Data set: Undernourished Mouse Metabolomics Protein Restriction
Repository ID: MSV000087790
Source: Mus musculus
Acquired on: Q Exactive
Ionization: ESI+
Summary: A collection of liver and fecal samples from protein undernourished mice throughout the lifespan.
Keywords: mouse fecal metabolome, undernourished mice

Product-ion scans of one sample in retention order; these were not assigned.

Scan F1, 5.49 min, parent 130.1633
[130.163,999]; [113.967,27]; [88.115,503]; [87.007,171]; [85.067,20]; [78.001,35]; [74.099,90]; [74.026,112]; [57.072,62]

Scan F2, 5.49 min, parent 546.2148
[267.094,281]; [127.043,75]; [107.052,327]; [105.037,999]; [69.036,86]

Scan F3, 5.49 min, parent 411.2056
[411.203,56]; [393.191,42]; [291.179,195]; [287.122,42]; [286.116,129]; [273.167,193]; [268.106,52]; [173.123,42]; [166.091,999]; [148.080,295]; [124.080,56]; [121.032,196]; [107.053,57]; [106.069,95]; [95.089,45]; [81.072,65]; [79.057,41]; [67.057,59]

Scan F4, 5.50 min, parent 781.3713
[593.352,941]; [592.339,97]; [495.795,50]; [468.262,64]; [344.183,999]; [343.176,609]; [303.178,82]; [299.184,48]; [285.168,360]; [283.153,64]; [271.153,59]; [270.146,52]; [225.145,78]; [212.136,56]; [211.129,80]; [180.107,416]; [164.076,111]; [136.080,75]

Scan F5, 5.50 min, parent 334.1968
[169.092,131]; [131.074,345]; [123.084,172]; [115.079,221]; [113.063,365]; [111.084,181]; [109.068,216]; [101.063,446]; [99.047,153]; [97.068,999]; [95.088,345]; [81.072,135]; [79.057,200]; [71.052,119]; [69.072,317]; [59.051,177]; [57.036,179]; [55.056,177]

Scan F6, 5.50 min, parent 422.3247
[351.264,261]; [277.225,281]; [269.183,546]; [229.151,999]; [177.133,149]; [173.123,216]; [109.105,653]; [107.089,181]; [95.088,218]; [93.073,333]; [91.057,186]; [83.088,208]; [81.072,476]; [79.057,212]; [69.072,159]; [67.056,686]; [57.036,147]; [55.056,211]

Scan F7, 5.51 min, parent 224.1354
[224.135,999]; [200.979,38]; [165.060,364]; [159.974,66]; [155.980,37]; [141.962,73]; [121.069,261]; [119.053,82]; [113.967,108]; [97.972,36]; [95.052,33]; [93.073,759]; [91.057,179]; [79.057,250]; [60.083,95]; [58.067,162]

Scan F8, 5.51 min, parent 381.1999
[381.200,116]; [336.140,493]; [304.168,70]; [252.043,70]; [211.122,97]; [183.126,46]; [169.110,999]; [168.038,108]; [126.026,597]; [109.105,54]; [108.015,68]; [95.089,147]; [85.104,120]; [85.013,122]; [81.072,119]; [79.057,71]; [67.056,108]; [57.072,84]

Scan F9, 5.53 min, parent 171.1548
[171.155,954]; [148.981,48]; [130.971,61]; [125.100,45]; [111.084,77]; [93.073,54]; [89.943,56]; [89.074,907]; [83.088,264]; [72.047,999]; [67.056,40]; [55.056,219]

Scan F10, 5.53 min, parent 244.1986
[226.187,999]; [180.180,174]; [163.153,95]; [121.105,73]; [107.089,84]; [97.104,78]; [97.068,50]; [95.089,108]; [93.073,65]; [83.088,163]; [81.072,135]; [79.057,48]; [69.072,101]; [67.056,65]; [57.072,46]; [55.056,79]

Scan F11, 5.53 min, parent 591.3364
[591.335,708]; [466.247,400]; [455.042,59]; [412.188,46]; [343.215,65]; [343.175,999]; [299.180,70]; [299.148,336]; [211.128,79]; [180.107,85]; [164.076,185]; [155.947,50]; [136.080,181]; [107.053,40]; [105.074,43]; [88.941,41]; [67.056,42]; [55.056,94]

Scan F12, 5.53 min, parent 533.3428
[498.304,206]; [480.292,444]; [462.281,999]; [337.263,298]; [319.252,151]; [227.150,132]; [213.170,91]; [209.139,153]; [208.070,97]; [199.154,114]; [159.122,92]; [157.106,98]; [145.106,83]; [126.026,550]; [119.089,90]; [107.089,92]; [95.088,85]; [81.072,81]

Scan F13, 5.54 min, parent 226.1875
[226.187,999]; [180.180,479]; [163.153,183]; [161.975,736]; [143.963,202]; [117.983,835]; [116.976,614]; [115.968,201]; [114.960,374]; [97.104,226]; [95.088,222]; [93.073,188]; [83.088,328]; [81.072,306]; [79.057,190]; [69.072,230]; [57.072,189]; [55.056,238]

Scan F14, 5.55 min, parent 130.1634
[130.163,999]; [113.967,26]; [88.115,469]; [87.007,179]; [84.083,39]; [78.001,43]; [74.099,120]; [74.026,83]; [57.072,93]

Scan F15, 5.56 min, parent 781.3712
[595.364,64]; [593.352,854]; [592.336,86]; [468.269,95]; [465.242,48]; [345.186,75]; [344.183,999]; [343.176,570]; [303.180,56]; [285.169,319]; [283.155,53]; [271.153,126]; [225.146,59]; [212.137,83]; [180.108,416]; [164.076,155]; [136.080,80]; [121.092,54]

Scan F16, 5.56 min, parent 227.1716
[227.171,60]; [209.160,999]; [153.096,106]; [125.100,54]; [123.084,50]; [57.072,188]

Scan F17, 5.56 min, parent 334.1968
[334.195,151]; [149.065,254]; [123.085,141]; [115.079,209]; [113.063,502]; [111.084,176]; [111.048,156]; [109.068,236]; [101.063,460]; [97.068,999]; [95.088,228]; [81.072,152]; [79.057,201]; [69.072,305]; [67.056,163]; [59.051,172]; [57.035,224]; [55.056,182]

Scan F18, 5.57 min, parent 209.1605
[209.160,999]; [181.165,18]; [175.790,16]; [153.096,132]; [149.101,21]; [149.065,23]; [135.085,17]; [125.100,26]; [121.068,26]; [107.089,40]; [97.068,20]; [93.073,27]; [83.088,17]; [81.072,22]; [69.072,18]; [68.999,28]; [57.072,220]; [55.056,19]

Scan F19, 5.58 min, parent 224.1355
[224.135,999]; [200.979,27]; [165.060,383]; [159.974,41]; [155.979,48]; [141.963,28]; [121.069,211]; [119.053,86]; [113.967,92]; [105.048,33]; [103.058,28]; [97.972,35]; [95.052,36]; [93.073,658]; [91.057,181]; [79.057,221]; [60.083,86]; [58.067,143]

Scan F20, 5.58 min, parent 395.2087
[395.208,922]; [272.136,746]; [271.129,999]; [270.121,94]; [254.125,72]; [226.130,453]; [212.113,312]; [211.105,41]; [198.098,173]; [197.090,44]; [165.023,70]; [124.080,247]; [121.092,50]; [120.084,188]; [107.052,49]; [96.084,80]; [81.072,40]; [79.057,62]

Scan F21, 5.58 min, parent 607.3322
[291.179,385]; [273.168,49]; [166.091,999]; [148.080,407]; [106.068,73]

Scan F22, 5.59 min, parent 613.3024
[516.315,164]; [498.304,449]; [480.293,522]; [462.281,999]; [337.262,323]; [319.252,210]; [227.150,135]; [213.170,128]; [209.139,234]; [208.070,133]; [199.154,122]; [159.122,112]; [157.106,126]; [145.106,85]; [126.026,702]; [119.089,98]; [107.089,100]; [105.073,93]

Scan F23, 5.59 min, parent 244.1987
[226.187,999]; [198.192,82]; [180.180,236]; [167.112,100]; [163.153,183]; [121.105,144]; [111.084,60]; [107.089,110]; [97.104,96]; [97.068,60]; [95.088,155]; [93.073,65]; [83.088,188]; [81.072,161]; [79.057,58]; [69.072,105]; [57.072,63]; [55.056,119]

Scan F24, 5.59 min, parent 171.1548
[171.154,999]; [148.981,50]; [125.101,39]; [111.084,84]; [89.074,960]; [83.088,262]; [72.047,882]; [55.056,250]

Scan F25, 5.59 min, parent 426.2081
[426.208,310]; [373.285,421]; [355.273,204]; [301.189,319]; [293.219,107]; [283.179,113]; [203.113,235]; [165.096,999]; [149.101,118]; [147.121,101]; [137.101,153]; [121.105,97]; [119.089,88]; [109.105,108]; [107.089,142]; [95.088,95]; [93.073,118]; [81.072,97]

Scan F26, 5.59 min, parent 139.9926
[116.976,999]; [98.071,80]; [87.863,72]; [83.063,104]; [58.067,132]; [57.937,224]; [52.078,53]

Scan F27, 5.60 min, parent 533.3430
[498.305,220]; [480.293,468]; [462.282,999]; [337.263,268]; [319.252,152]; [227.150,115]; [209.139,170]; [208.070,87]; [159.122,108]; [157.106,106]; [145.106,104]; [126.026,614]; [119.089,88]; [107.089,112]; [105.073,112]; [95.088,98]; [93.073,86]; [81.072,107]

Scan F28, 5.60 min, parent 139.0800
[139.080,999]; [121.105,66]; [116.976,132]; [101.980,29]; [97.068,160]; [57.937,31]; [56.944,29]; [55.056,21]

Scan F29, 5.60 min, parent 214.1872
[214.187,59]; [197.160,65]; [179.149,187]; [161.138,293]; [137.137,64]; [135.121,66]; [133.105,77]; [119.089,85]; [109.105,212]; [97.068,101]; [95.088,999]; [85.068,93]; [83.088,153]; [81.072,440]; [79.057,52]; [69.072,195]; [67.056,339]; [55.056,154]

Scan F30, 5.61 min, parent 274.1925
[257.165,315]; [179.149,445]; [161.138,457]; [137.137,999]; [135.121,175]; [133.106,119]; [119.089,223]; [105.073,120]; [95.089,766]; [93.073,117]; [83.088,72]; [81.072,760]; [79.057,82]; [71.051,97]; [69.072,87]; [67.056,308]; [57.035,75]; [55.056,135]

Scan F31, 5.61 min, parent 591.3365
[591.336,352]; [467.257,49]; [466.248,75]; [343.176,999]; [225.146,57]; [211.129,80]; [180.108,81]; [164.076,168]; [136.080,165]

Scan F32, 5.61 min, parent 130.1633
[130.163,999]; [113.967,41]; [96.012,23]; [88.115,492]; [87.007,203]; [84.083,46]; [78.001,64]; [74.099,113]; [74.026,115]; [57.072,77]

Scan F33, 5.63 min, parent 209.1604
[209.160,999]; [187.984,23]; [177.836,30]; [167.112,33]; [153.096,135]; [151.080,30]; [149.064,30]; [135.085,30]; [125.100,46]; [125.064,24]; [121.105,32]; [107.089,56]; [95.088,24]; [83.052,23]; [79.057,19]; [69.036,23]; [57.072,182]

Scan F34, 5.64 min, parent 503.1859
[485.344,145]; [351.134,623]; [257.089,364]; [163.044,494]; [151.044,431]; [147.048,171]; [135.121,105]; [133.105,105]; [123.121,107]; [123.048,565]; [121.105,114]; [107.089,129]; [107.053,999]; [95.088,188]; [95.052,153]; [93.073,124]; [81.072,99]; [79.057,211]

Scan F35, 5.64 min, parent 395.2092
[395.208,998]; [272.136,696]; [271.129,999]; [270.120,71]; [254.125,93]; [226.130,501]; [212.113,363]; [211.106,47]; [198.098,193]; [197.090,43]; [124.080,233]; [121.092,45]; [120.085,157]; [107.052,79]; [96.084,68]

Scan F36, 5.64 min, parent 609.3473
[293.195,408]; [291.179,360]; [275.184,48]; [273.169,56]; [168.107,455]; [167.095,56]; [166.091,999]; [150.096,265]; [148.080,489]; [126.095,52]; [108.084,281]; [106.069,108]; [83.088,46]

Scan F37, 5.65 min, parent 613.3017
[516.315,212]; [498.304,517]; [480.292,572]; [462.281,999]; [337.263,340]; [319.252,230]; [227.150,163]; [213.170,144]; [209.139,253]; [208.070,143]; [199.155,153]; [185.139,106]; [159.122,135]; [157.106,119]; [126.026,811]; [119.089,123]; [105.073,106]; [81.073,111]

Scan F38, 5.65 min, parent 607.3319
[291.179,383]; [273.168,60]; [166.091,999]; [148.080,459]; [106.068,81]

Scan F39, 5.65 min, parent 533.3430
[498.304,236]; [480.293,500]; [462.281,999]; [337.262,335]; [319.252,155]; [227.150,159]; [213.170,107]; [209.139,181]; [208.070,96]; [199.154,120]; [159.122,143]; [157.106,111]; [143.090,92]; [126.026,573]; [119.089,110]; [107.089,96]; [105.073,116]; [93.073,99]

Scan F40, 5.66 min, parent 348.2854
[295.235,342]; [277.225,511]; [213.155,246]; [195.144,582]; [189.118,235]; [173.123,999]; [155.112,363]; [149.137,248]; [109.105,681]; [107.089,269]; [99.083,214]; [95.088,322]; [93.073,388]; [83.088,255]; [81.072,674]; [79.057,225]; [67.056,907]; [55.056,392]

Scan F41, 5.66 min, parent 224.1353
[224.135,999]; [165.060,428]; [159.975,57]; [155.979,42]; [141.963,48]; [121.069,262]; [119.053,94]; [113.967,92]; [105.048,53]; [103.058,40]; [97.972,42]; [95.052,45]; [93.073,767]; [91.057,216]; [79.057,250]; [77.041,31]; [60.083,96]; [58.067,113]

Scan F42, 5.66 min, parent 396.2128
[396.211,549]; [273.140,276]; [272.135,999]; [271.128,491]; [254.125,87]; [227.133,146]; [226.130,226]; [213.117,123]; [212.113,192]; [199.102,48]; [198.097,92]; [124.080,144]; [120.085,114]; [107.052,63]

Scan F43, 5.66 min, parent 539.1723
[273.084,740]; [267.094,49]; [249.083,249]; [195.035,44]; [171.034,215]; [153.023,999]; [147.049,150]; [127.043,95]; [123.048,46]; [109.032,99]; [105.037,903]; [97.031,95]; [85.031,47]; [81.036,169]; [79.057,59]; [69.036,65]; [67.020,56]; [53.041,49]

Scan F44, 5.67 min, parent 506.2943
[373.285,789]; [355.274,999]; [213.170,108]; [199.155,67]; [159.122,103]; [157.106,65]; [147.121,73]; [145.106,103]; [133.105,110]; [131.090,75]; [121.105,68]; [119.089,103]; [109.105,67]; [107.089,143]; [105.073,137]; [95.088,103]; [93.073,110]; [81.072,105]

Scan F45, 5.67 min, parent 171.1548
[171.154,970]; [93.073,51]; [89.074,817]; [83.088,354]; [72.047,999]; [55.056,291]

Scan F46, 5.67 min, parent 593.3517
[593.351,818]; [469.271,95]; [468.263,101]; [345.183,52]; [344.183,999]; [343.176,518]; [303.180,61]; [285.169,309]; [271.151,88]; [270.144,76]; [269.137,44]; [225.144,118]; [212.138,92]; [211.130,98]; [180.107,97]; [164.076,111]; [136.080,100]; [55.056,56]

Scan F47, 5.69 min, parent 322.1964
[113.063,412]; [111.084,914]; [99.047,734]; [97.068,229]; [95.089,647]; [95.052,125]; [93.073,218]; [85.067,214]; [83.052,343]; [75.046,156]; [73.067,208]; [71.051,230]; [69.036,480]; [67.056,257]; [59.051,188]; [57.036,999]; [55.056,619]; [53.041,101]

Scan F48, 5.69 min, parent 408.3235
[373.285,531]; [355.274,999]; [213.170,100]; [199.154,67]; [171.122,56]; [159.122,109]; [145.106,91]; [133.105,101]; [131.090,61]; [121.105,56]; [119.089,115]; [109.105,61]; [107.089,107]; [105.073,101]; [95.089,103]; [93.073,83]; [81.072,104]; [79.057,58]

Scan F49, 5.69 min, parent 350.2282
[350.227,106]; [279.230,87]; [278.228,129]; [244.104,252]; [174.127,269]; [173.123,216]; [111.084,127]; [109.105,244]; [107.052,999]; [99.047,113]; [97.068,140]; [95.089,129]; [81.072,240]; [69.072,96]; [68.060,98]; [67.056,371]; [57.035,122]; [55.056,188]

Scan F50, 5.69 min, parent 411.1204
[411.120,468]; [357.279,83]; [299.101,78]; [291.059,915]; [287.099,290]; [273.048,58]; [197.051,131]; [179.039,728]; [167.039,999]; [149.028,114]; [147.049,208]; [125.027,369]; [119.053,71]; [113.027,266]; [107.052,61]; [97.031,253]; [81.072,82]; [55.056,51]

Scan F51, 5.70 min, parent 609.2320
[457.179,178]; [409.140,70]; [293.195,492]; [291.179,427]; [273.169,74]; [257.088,160]; [213.098,80]; [168.107,490]; [166.091,999]; [163.044,258]; [151.044,115]; [150.096,367]; [148.080,529]; [123.048,108]; [119.053,95]; [108.084,350]; [107.052,254]; [106.068,98]

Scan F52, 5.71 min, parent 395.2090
[395.208,869]; [272.136,684]; [271.128,999]; [270.121,54]; [254.125,86]; [226.130,887]; [212.114,340]; [211.106,45]; [198.098,149]; [133.093,57]; [132.085,66]; [124.080,223]; [121.092,55]; [120.085,170]; [107.052,71]

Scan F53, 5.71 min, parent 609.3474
[457.179,382]; [409.140,151]; [351.133,124]; [293.195,581]; [291.179,462]; [257.089,334]; [213.098,252]; [168.107,524]; [166.091,999]; [163.044,511]; [151.044,306]; [150.096,376]; [148.080,526]; [123.048,248]; [119.053,221]; [108.084,351]; [107.052,564]; [106.068,103]

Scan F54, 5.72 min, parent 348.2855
[295.235,268]; [277.225,418]; [213.155,178]; [195.144,336]; [189.118,172]; [173.123,999]; [155.111,558]; [125.100,168]; [109.105,702]; [97.104,186]; [95.088,218]; [93.073,241]; [83.088,251]; [81.072,449]; [79.057,173]; [69.072,152]; [67.056,664]; [55.056,279]

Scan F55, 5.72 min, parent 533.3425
[498.304,181]; [480.293,451]; [462.281,999]; [337.263,261]; [319.251,146]; [227.150,136]; [213.170,133]; [209.139,184]; [208.070,87]; [199.154,95]; [159.122,102]; [157.106,112]; [145.106,90]; [126.026,577]; [107.089,87]; [105.073,133]; [95.089,97]; [81.072,123]

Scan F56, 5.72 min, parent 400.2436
[400.243,323]; [294.198,303]; [293.195,274]; [275.155,381]; [274.152,346]; [215.132,123]; [214.129,162]; [169.111,333]; [168.107,999]; [151.099,107]; [150.096,249]; [126.095,120]; [109.087,236]; [108.084,849]; [108.056,200]; [107.052,800]; [83.088,170]; [55.056,155]

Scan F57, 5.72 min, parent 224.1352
[224.135,999]; [200.979,32]; [165.060,327]; [159.974,38]; [155.980,32]; [141.963,38]; [121.069,211]; [119.053,75]; [113.967,97]; [105.048,46]; [95.052,42]; [93.073,648]; [91.057,170]; [79.057,233]; [60.083,87]; [58.067,145]

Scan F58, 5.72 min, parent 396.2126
[396.211,725]; [273.139,367]; [272.134,999]; [271.128,757]; [227.133,563]; [226.130,821]; [213.117,172]; [212.113,258]; [211.105,51]; [199.100,67]; [198.097,168]; [132.085,90]; [125.083,56]; [124.080,251]; [120.084,222]; [107.052,83]; [105.073,49]; [81.072,50]

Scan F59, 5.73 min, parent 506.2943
[373.285,869]; [355.274,999]; [213.171,112]; [199.154,77]; [185.138,67]; [159.122,112]; [157.106,75]; [147.121,80]; [145.106,133]; [133.106,101]; [131.090,85]; [121.105,69]; [119.089,146]; [107.089,132]; [105.073,131]; [95.088,143]; [93.073,96]; [81.072,118]

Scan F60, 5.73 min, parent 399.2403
[399.240,335]; [339.216,49]; [293.195,466]; [275.184,159]; [274.152,603]; [273.141,44]; [256.140,47]; [214.129,240]; [180.108,77]; [168.107,999]; [167.100,52]; [150.096,264]; [126.095,99]; [108.084,785]; [107.052,668]; [83.088,170]; [55.056,113]

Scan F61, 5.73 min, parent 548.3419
[468.382,824]; [415.333,627]; [397.322,999]; [379.311,338]; [173.138,89]; [159.122,167]; [157.106,144]; [145.106,161]; [133.105,118]; [121.105,153]; [119.089,160]; [109.105,325]; [107.089,212]; [105.073,150]; [95.088,182]; [93.073,162]; [81.072,198]; [69.072,122]

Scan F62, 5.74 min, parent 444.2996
[399.239,997]; [293.195,371]; [275.183,146]; [274.152,544]; [214.128,205]; [180.107,61]; [168.107,999]; [167.099,62]; [166.092,62]; [165.096,68]; [150.096,296]; [126.096,63]; [108.084,571]; [107.052,574]; [83.088,95]; [79.057,61]; [67.056,53]; [55.056,83]

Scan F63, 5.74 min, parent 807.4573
[807.454,45]; [701.407,66]; [595.366,49]; [593.350,116]; [470.282,64]; [345.191,43]; [344.182,280]; [343.176,174]; [305.197,65]; [303.180,153]; [285.168,118]; [272.136,60]; [180.107,999]; [124.080,68]; [83.088,44]

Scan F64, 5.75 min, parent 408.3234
[373.285,536]; [355.274,999]; [213.171,124]; [159.122,161]; [157.106,82]; [145.105,150]; [133.105,134]; [131.090,85]; [121.105,81]; [119.089,156]; [109.104,105]; [107.089,154]; [105.073,157]; [95.089,150]; [93.073,127]; [91.057,94]; [81.073,137]; [67.056,81]

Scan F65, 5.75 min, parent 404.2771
[369.238,229]; [351.227,999]; [333.217,556]; [315.204,169]; [305.220,185]; [287.210,207]; [153.096,144]; [131.090,149]; [121.105,178]; [119.089,153]; [109.105,200]; [105.073,190]; [97.068,167]; [95.088,292]; [93.073,269]; [81.072,321]; [79.057,203]; [67.056,395]

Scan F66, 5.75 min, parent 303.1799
[303.179,999]; [288.152,35]; [285.169,35]; [244.161,57]; [243.157,664]; [230.148,49]; [229.140,35]; [228.132,77]; [226.129,49]; [215.160,43]; [215.125,106]; [213.109,46]; [180.108,140]; [166.092,90]; [148.080,66]; [137.064,37]; [124.080,144]; [108.084,36]

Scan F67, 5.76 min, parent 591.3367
[591.335,480]; [466.248,44]; [343.176,999]; [283.154,41]; [225.145,57]; [211.129,63]; [180.108,57]; [164.076,193]; [136.080,166]

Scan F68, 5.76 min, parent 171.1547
[171.154,964]; [148.982,61]; [130.970,53]; [111.084,71]; [93.073,57]; [89.074,868]; [83.088,280]; [72.047,999]; [55.056,228]

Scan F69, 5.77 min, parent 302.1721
[302.171,999]; [287.148,271]; [243.156,492]; [228.132,66]; [227.124,131]; [214.116,55]; [199.093,63]; [198.134,59]; [167.112,107]; [157.091,87]; [127.079,91]; [125.100,58]; [123.084,62]; [107.089,81]; [101.063,69]; [99.047,221]; [97.068,144]; [59.051,55]

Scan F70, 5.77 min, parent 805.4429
[699.390,55]; [668.353,56]; [593.351,80]; [591.332,201]; [468.264,136]; [344.183,258]; [343.176,774]; [303.179,400]; [285.169,70]; [284.137,60]; [272.137,215]; [225.146,87]; [211.130,71]; [180.108,999]; [164.075,132]; [138.096,54]; [136.080,94]; [124.080,148]

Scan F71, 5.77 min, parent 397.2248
[397.224,120]; [272.136,999]; [212.114,80]; [198.098,47]; [126.095,79]; [83.088,120]; [55.056,104]

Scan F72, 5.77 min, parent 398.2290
[398.226,127]; [327.242,70]; [273.140,695]; [272.136,999]; [254.124,42]; [212.113,94]; [198.098,53]; [150.096,45]; [126.095,106]; [107.053,49]; [84.092,40]; [83.088,173]; [55.056,158]

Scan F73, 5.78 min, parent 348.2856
[295.236,145]; [277.224,325]; [189.118,168]; [173.122,999]; [155.112,323]; [125.100,111]; [119.089,100]; [109.105,534]; [107.089,126]; [99.083,91]; [97.104,123]; [93.073,90]; [91.057,101]; [83.088,133]; [81.072,216]; [71.088,107]; [67.056,464]; [55.056,135]

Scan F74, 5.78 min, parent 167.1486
[167.148,999]; [149.137,171]; [138.973,51]; [123.121,705]; [121.105,124]; [121.068,46]; [111.084,55]; [109.104,198]; [107.089,222]; [95.089,52]; [85.067,981]; [84.962,278]; [83.088,109]; [82.028,45]; [81.073,151]; [69.072,98]; [67.057,79]; [59.051,109]
